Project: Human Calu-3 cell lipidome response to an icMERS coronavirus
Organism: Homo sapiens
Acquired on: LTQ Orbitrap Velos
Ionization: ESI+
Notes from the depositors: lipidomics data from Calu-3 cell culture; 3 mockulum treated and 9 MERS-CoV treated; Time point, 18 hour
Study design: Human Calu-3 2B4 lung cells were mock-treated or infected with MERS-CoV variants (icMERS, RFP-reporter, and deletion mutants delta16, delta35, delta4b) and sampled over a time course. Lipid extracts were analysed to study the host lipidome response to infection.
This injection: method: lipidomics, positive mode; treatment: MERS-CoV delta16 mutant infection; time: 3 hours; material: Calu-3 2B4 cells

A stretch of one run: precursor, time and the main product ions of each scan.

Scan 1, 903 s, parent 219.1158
1) 202.1939=0.21
2) 201.1578=0.75
3) 191.1161=0.27
4) 178.0628=0.32
5) 177.1977=0.89
6) 175.1036=0.22
7) 173.2264=0.24
8) 165.0128=0.04
9) 161.0557=0.26
10) 160.0467=0.06
11) 159.0460=0.34
12) 149.1469=0.62
13) 147.1361=0.10
14) 141.0116=0.73
15) 136.9918=0.07
16) 135.0730=0.64
17) 133.0930=0.13
18) 123.0127=0.16
19) 121.0249=0.24
20) 111.0879=0.06
21) 109.1273=0.28
22) 107.0878=0.07
23) 96.0817=0.08
24) 95.0665=0.05
25) 93.0604=0.08
26) 91.0822=1.00
27) 88.8821=0.07
28) 81.1014=0.20

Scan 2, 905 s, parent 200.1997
1) 200.2003=1.00
2) 102.0909=0.01

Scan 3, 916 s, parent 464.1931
1) 408.1045=1.00
2) 407.1012=0.22
3) 352.0414=0.13
4) 351.0372=0.18
5) 316.3854=0.09
6) 297.1767=0.07
7) 276.0103=0.12
8) 275.0065=0.16
9) 270.2414=0.18
10) 219.7575=0.08
11) 128.9529=0.18
12) 122.8295=0.07
13) 108.1184=0.08

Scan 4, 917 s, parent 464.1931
1) 447.1759=1.00
2) 446.4242=0.15
3) 433.0433=0.01
4) 418.0971=0.01
5) 409.2760=0.02
6) 408.1307=0.20
7) 407.2100=0.05
8) 406.1812=0.01
9) 405.3194=0.03
10) 404.2439=0.04
11) 391.2736=0.01
12) 282.1456=0.01
13) 239.0378=0.02

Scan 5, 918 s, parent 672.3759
1) 670.0366=0.03
2) 544.5123=0.04
3) 502.4750=0.03
4) 453.3398=0.03
5) 447.1676=0.31
6) 391.1057=1.00
7) 374.3405=0.03
8) 363.2043=0.03
9) 357.4139=0.03
10) 335.0434=0.47
11) 259.0110=0.07
12) 227.1999=0.03
13) 205.0469=0.03
14) 182.9306=0.03
15) 179.0461=0.11
16) 161.0358=0.49
17) 127.1439=0.03

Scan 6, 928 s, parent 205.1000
1) 203.1485=0.02
2) 200.2393=0.02
3) 195.0254=0.05
4) 190.1172=0.02
5) 187.8678=0.14
6) 187.1795=0.71
7) 177.1445=0.08
8) 176.1155=0.01
9) 163.9494=0.57
10) 161.0628=0.15
11) 160.0673=0.04
12) 151.1711=0.07
13) 150.1471=0.02
14) 149.1365=0.40
15) 148.0521=0.01
16) 146.9886=0.21
17) 145.9507=0.01
18) 144.9531=0.06
19) 135.0862=1.00
20) 121.0284=0.09
21) 109.0001=0.19
22) 107.9380=0.11
23) 106.8743=0.02
24) 94.0216=0.02
25) 83.0961=0.05
26) 81.0548=0.03

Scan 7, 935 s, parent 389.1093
1) 372.2075=0.32
2) 371.2570=1.00
3) 370.3964=0.08
4) 362.8597=0.06
5) 357.3085=0.05
6) 353.3433=0.12
7) 347.2136=0.05
8) 345.1243=0.13
9) 333.1190=0.33
10) 332.2423=0.05
11) 329.1772=0.11
12) 317.1613=0.04
13) 315.2570=0.04
14) 314.1801=0.05
15) 304.8644=0.11
16) 304.1604=0.06
17) 291.2735=0.05
18) 288.9716=0.04
19) 268.9107=0.08
20) 255.2553=0.05
21) 248.1798=0.05
22) 231.1616=0.11
23) 193.1020=0.04
24) 187.1290=0.05
25) 173.1022=0.06
26) 166.9955=0.05
27) 165.1227=0.05
28) 123.0162=0.11

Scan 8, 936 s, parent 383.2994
1) 366.3316=0.13
2) 365.3934=1.00
3) 347.3279=0.05
4) 337.2857=0.10
5) 327.2138=0.12
6) 325.3817=0.13
7) 324.3409=0.05
8) 323.1860=0.30
9) 320.3691=0.09
10) 311.3320=0.05
11) 309.2931=0.11
12) 303.1573=0.05
13) 295.0296=0.08
14) 293.2333=0.06
15) 291.1089=0.06
16) 281.2065=0.05
17) 271.1969=0.14
18) 269.2619=0.05
19) 267.2996=0.07
20) 261.1805=0.40
21) 253.2381=0.09
22) 251.2814=0.10
23) 243.0995=0.08
24) 231.2075=0.06
25) 199.1743=0.05
26) 195.1311=0.06
27) 177.0447=0.07
28) 109.1208=0.05

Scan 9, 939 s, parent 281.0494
1) 264.1783=0.35
2) 263.2037=1.00
3) 246.2336=0.14
4) 245.1786=0.38
5) 221.1461=0.03
6) 197.1196=0.02
7) 189.0919=0.01
8) 184.0974=0.03
9) 179.1382=0.04
10) 175.0490=0.02
11) 170.1475=0.03
12) 165.0575=0.04
13) 163.1673=0.03
14) 161.0726=0.02
15) 155.0555=0.03
16) 151.0376=0.02
17) 149.0631=0.03
18) 147.0674=0.01
19) 142.0225=0.02
20) 137.0309=0.03
21) 135.1202=0.02
22) 132.9447=0.02
23) 128.0502=0.02
24) 123.0278=0.03
25) 121.0335=0.02
26) 109.0726=0.02
27) 95.0401=0.02
28) 81.0613=0.02

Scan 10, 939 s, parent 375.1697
1) 375.1711=0.58
2) 319.1084=1.00
3) 291.1936=0.01
4) 263.0461=0.46
5) 255.2312=0.02

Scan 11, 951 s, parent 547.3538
1) 547.3525=0.30
2) 530.4357=1.00
3) 529.3976=0.11
4) 512.4962=0.02
5) 505.2544=0.21
6) 489.4517=0.02
7) 488.4684=0.02
8) 487.3995=0.15
9) 486.3335=0.09
10) 485.2832=0.02
11) 465.2743=0.01
12) 460.3163=0.01
13) 459.2858=0.01
14) 442.3188=0.01
15) 417.2953=0.01
16) 407.3124=0.01
17) 404.2943=0.02
18) 340.2907=0.01
19) 336.4168=0.01
20) 208.9560=0.01
21) 208.0213=0.05
22) 184.0902=0.01

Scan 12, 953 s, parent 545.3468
1) 528.3708=0.02
2) 527.3857=0.68
3) 526.3383=0.35
4) 513.4847=0.01
5) 488.2806=0.02
6) 487.4768=0.01
7) 485.1968=0.14
8) 362.9905=0.02
9) 339.3653=0.01
10) 185.0514=0.17
11) 183.9862=1.00
12) 125.0670=0.02

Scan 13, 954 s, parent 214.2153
1) 197.0312=1.00
2) 196.1066=0.77
3) 182.1004=0.08
4) 179.1385=0.15
5) 178.2057=0.08
6) 173.0573=0.08
7) 172.1499=0.31
8) 171.1837=0.14
9) 162.9658=0.08
10) 161.1513=0.29
11) 158.0325=0.48
12) 157.1356=0.32
13) 154.1559=0.15
14) 144.1324=0.09
15) 139.0000=0.13
16) 129.9351=0.09
17) 127.8977=0.10
18) 123.0355=0.13
19) 116.0394=0.43
20) 114.0762=0.10
21) 112.0753=0.10
22) 102.1105=0.46
23) 98.9835=0.07
24) 97.1226=0.08
25) 88.0122=0.71
26) 81.0460=0.08
27) 74.0432=0.13
28) 57.0824=0.10

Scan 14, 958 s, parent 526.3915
1) 509.3866=0.53
2) 508.3581=0.21
3) 385.2981=1.00
4) 341.3450=0.01
5) 227.1359=0.12

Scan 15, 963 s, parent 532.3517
1) 487.9177=0.03
2) 487.3131=1.00
3) 431.2782=0.27
4) 375.2339=0.02

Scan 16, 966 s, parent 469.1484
1) 452.4417=0.54
2) 451.3800=1.00
3) 450.3451=0.26
4) 448.9678=0.05
5) 439.4307=0.04
6) 437.2142=0.12
7) 434.4239=0.13
8) 433.3351=0.10
9) 425.2606=0.07
10) 420.4494=0.06
11) 419.7440=0.06
12) 417.3129=0.04
13) 409.3132=0.07
14) 407.4414=0.04
15) 384.2556=0.04
16) 371.2574=0.06
17) 337.3551=0.04
18) 335.1645=0.05
19) 319.0846=0.05
20) 283.2185=0.08
21) 269.2003=0.18
22) 255.1760=0.04
23) 231.1898=0.07
24) 228.2504=0.05
25) 217.2709=0.05
26) 187.7846=0.05
27) 173.0201=0.05
28) 122.0167=0.04

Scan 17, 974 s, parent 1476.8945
1) 1476.9016=1.00
2) 1414.8085=0.31
3) 1391.7970=0.56
4) 1365.8932=0.10
5) 1242.7849=0.21
6) 1170.5320=0.08
7) 990.5538=0.11
8) 900.1215=0.13
9) 641.9030=0.10
10) 603.6003=0.20
11) 601.6807=0.05
12) 531.5872=0.11

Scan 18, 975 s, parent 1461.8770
1) 1443.8245=0.45
2) 1440.1913=1.00
3) 1201.6333=0.96
4) 1181.5537=0.19
5) 1149.4254=0.73
6) 977.4689=0.44
7) 975.9092=0.60
8) 954.3988=0.64
9) 953.5566=0.55

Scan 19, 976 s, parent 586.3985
1) 577.9800=0.08
2) 571.5967=0.07
3) 569.3919=0.28
4) 568.3350=0.35
5) 558.0348=0.03
6) 551.4160=0.04
7) 550.4020=0.03
8) 548.3150=0.05
9) 545.1755=0.06
10) 544.3478=0.05
11) 531.2856=0.04
12) 530.2352=0.11
13) 528.4008=0.04
14) 527.2937=0.16
15) 526.2994=0.77
16) 525.3946=0.09
17) 505.4113=0.06
18) 495.4302=0.03
19) 488.3819=0.03
20) 487.3839=1.00
21) 474.4892=0.05
22) 447.4780=0.03
23) 431.3214=0.22
24) 428.3216=0.03
25) 400.8742=0.03
26) 399.3269=0.03
27) 387.4248=0.03
28) 313.2534=0.04

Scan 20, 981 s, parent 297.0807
1) 281.8000=0.01
2) 281.0157=1.00
3) 280.2322=0.16
4) 279.2156=0.70
5) 278.2894=0.02
6) 262.2786=0.03
7) 261.2286=0.07
8) 255.1098=0.01
9) 251.2645=0.03
10) 237.1677=0.02
11) 219.0628=0.37
12) 209.1531=0.01
13) 205.0474=0.05
14) 193.0284=0.02
15) 181.1219=0.05
16) 169.1323=0.02
17) 167.0237=0.01
18) 140.9712=0.02
19) 95.0628=0.01

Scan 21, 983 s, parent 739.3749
1) 731.1561=0.28
2) 722.6029=0.25
3) 721.5784=1.00
4) 709.3080=0.14
5) 703.5422=0.31
6) 695.5015=0.58
7) 682.7018=0.13
8) 680.3564=0.14
9) 679.3056=0.32
10) 678.3604=0.20
11) 663.3691=0.33
12) 661.5512=0.15
13) 654.4694=0.13
14) 642.7106=0.18
15) 641.6877=0.40
16) 637.0665=0.14
17) 599.6353=0.12
18) 570.4036=0.22
19) 563.2217=0.21
20) 546.2317=0.16
21) 545.3947=0.65
22) 531.5386=0.13
23) 489.2933=0.11
24) 488.3727=0.49
25) 487.4210=0.20
26) 479.4085=0.13
27) 439.2865=0.19
28) 431.1713=0.15

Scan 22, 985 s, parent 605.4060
1) 588.3547=0.09
2) 587.4779=0.09
3) 570.4244=0.02
4) 569.1136=0.02
5) 562.3026=0.02
6) 549.4448=0.01
7) 547.3374=1.00
8) 546.3860=0.28
9) 545.2214=0.04
10) 544.3586=0.02
11) 531.5859=0.06
12) 524.4349=0.02
13) 521.2917=0.03
14) 509.3727=0.09
15) 505.5818=0.02
16) 442.4684=0.03
17) 441.3789=0.02
18) 376.8935=0.02
19) 321.3065=0.05
20) 267.2102=0.13
21) 265.1692=0.28
22) 249.1305=0.02
23) 247.2661=0.05
24) 209.1340=0.02
25) 179.1078=0.02
26) 165.1327=0.02
27) 148.9889=0.02
28) 137.0530=0.02

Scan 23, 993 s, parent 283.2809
1) 267.0119=0.03
2) 266.1819=1.00
3) 265.2014=0.53
4) 248.1891=0.56
5) 247.1993=0.29
6) 227.0904=0.06
7) 213.1302=0.04
8) 199.1213=0.03
9) 191.1597=0.04
10) 181.1221=0.02
11) 177.0591=0.05
12) 167.0624=0.02
13) 164.1286=0.03
14) 163.1549=0.03
15) 151.1198=0.04
16) 150.1498=0.02
17) 149.0495=0.03
18) 142.0746=0.03
19) 141.0679=0.03
20) 137.0540=0.05
21) 132.9971=0.02
22) 128.0225=0.03
23) 127.0421=0.02
24) 125.0467=0.03
25) 123.0439=0.04
26) 111.0758=0.03
27) 108.9626=0.05
28) 95.1099=0.03

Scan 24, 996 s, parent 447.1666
1) 431.1671=0.03
2) 430.3357=0.01
3) 429.3924=0.04
4) 392.1327=0.01
5) 391.1667=1.00
6) 389.4373=0.01
7) 335.2024=0.79
8) 307.2554=0.02
9) 289.1804=0.03
10) 279.1080=0.21
11) 271.2410=0.15
12) 259.0215=0.14
13) 243.2986=0.02
14) 241.1134=0.05
15) 223.0717=0.10
16) 215.1352=0.08
17) 205.1405=0.01
18) 187.0832=0.02
19) 177.1118=0.04
20) 159.0179=0.03
21) 141.1024=0.03

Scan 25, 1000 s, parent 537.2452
1) 528.6263=0.26
2) 521.2668=0.09
3) 520.2647=1.00
4) 519.6166=0.68
5) 518.8110=0.15
6) 516.0627=0.08
7) 505.5699=0.07
8) 504.2148=0.35
9) 503.0679=0.06
10) 501.5971=0.07
11) 479.8276=0.08
12) 479.1968=0.82
13) 478.4472=0.07
14) 477.6642=0.17
15) 476.8527=0.16
16) 475.4890=0.06
17) 437.3884=0.21
18) 433.3854=0.09
19) 421.1927=0.07
20) 386.8949=0.06
21) 367.3019=0.08
22) 343.3389=0.13
23) 323.1674=0.06
24) 305.1169=0.07
25) 295.1922=0.06
26) 282.1130=0.21
27) 281.1172=0.11
28) 222.1348=0.08

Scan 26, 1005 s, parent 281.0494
1) 264.2564=0.42
2) 263.2411=1.00
3) 246.2748=0.16
4) 245.2476=0.38
5) 235.2252=0.02
6) 210.2231=0.02
7) 196.2502=0.01
8) 189.1703=0.01
9) 179.2169=0.04
10) 175.1544=0.02
11) 170.1994=0.03
12) 166.1793=0.01
13) 165.1102=0.04
14) 161.0863=0.01
15) 156.1653=0.03
16) 151.1833=0.03
17) 149.1615=0.02
18) 147.1523=0.01
19) 142.1160=0.02
20) 137.1439=0.03
21) 135.0567=0.02
22) 128.0561=0.03
23) 123.0518=0.02
24) 121.1359=0.01
25) 114.1424=0.01
26) 109.1331=0.01
27) 95.0991=0.02
28) 81.1034=0.01

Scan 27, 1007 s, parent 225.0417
1) 211.0084=0.11
2) 209.0284=1.00
3) 207.1853=0.05
4) 207.1497=0.03
5) 207.0798=0.15
6) 197.0935=0.03
7) 197.0581=0.03
8) 184.9783=0.02
9) 184.8878=0.11
10) 183.1131=0.03
11) 182.1539=0.06
12) 179.1120=0.02
13) 179.0849=0.03
14) 172.0844=0.02
15) 168.1385=0.05
16) 166.9567=0.06
17) 165.0540=0.05
18) 151.1221=0.04
19) 151.1126=0.02
20) 147.0446=0.02
21) 125.0954=0.03
22) 109.1011=0.03
23) 105.1142=0.02
24) 105.0331=0.10
25) 95.0852=0.03

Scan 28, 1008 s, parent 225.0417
1) 210.9793=0.08
2) 210.0537=0.04
3) 209.0085=1.00
4) 208.1171=0.12
5) 207.0964=0.71
6) 197.1382=0.04
7) 189.1663=0.04
8) 183.2091=0.05
9) 182.1960=0.04
10) 179.1699=0.11
11) 178.1427=0.01
12) 166.1881=0.03
13) 165.1573=0.05
14) 162.9678=0.02
15) 161.0796=0.01
16) 151.1652=0.11
17) 149.0794=0.04
18) 141.1050=0.03
19) 127.0440=0.01
20) 124.9710=0.04
21) 113.0501=0.03
22) 111.1306=0.03
23) 105.0265=0.01
24) 85.0034=0.02
25) 69.0358=0.02

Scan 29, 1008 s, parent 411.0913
1) 411.0927=1.00
2) 396.2964=0.12
3) 395.2930=0.29
4) 392.2504=0.02
5) 355.2571=0.05
6) 354.2550=0.14
7) 340.2344=0.09
8) 339.2308=0.25
9) 336.2301=0.02
10) 327.0801=0.01
11) 315.1143=0.01
12) 298.1916=0.02
13) 283.1689=0.04
14) 267.3224=0.01
15) 256.2625=0.05
16) 239.2544=0.03
17) 238.2526=0.17
18) 227.1061=0.02
19) 217.0175=0.04
20) 190.2079=0.01
21) 149.0591=0.01
22) 140.8574=0.01
23) 128.9534=0.04
24) 112.9994=0.18
25) 91.9812=0.01

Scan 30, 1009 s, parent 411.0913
1) 402.7118=0.18
2) 396.3803=0.18
3) 395.3839=0.39
4) 394.3158=0.23
5) 393.3334=0.70
6) 392.2873=0.66
7) 383.3090=0.05
8) 375.3249=0.08
9) 374.3513=0.05
10) 367.2502=0.04
11) 365.4221=0.06
12) 355.3263=0.40
13) 354.2996=1.00
14) 352.2863=0.04
15) 351.3399=0.15
16) 347.4136=0.05
17) 339.3935=0.06
18) 326.2682=0.05
19) 323.2864=0.04
20) 299.3650=0.66
21) 298.3138=0.06
22) 283.1955=0.04
23) 256.2981=0.10
24) 252.8997=0.04
25) 217.0521=0.22
26) 169.1210=0.04
27) 163.1961=0.04
28) 113.0244=0.07
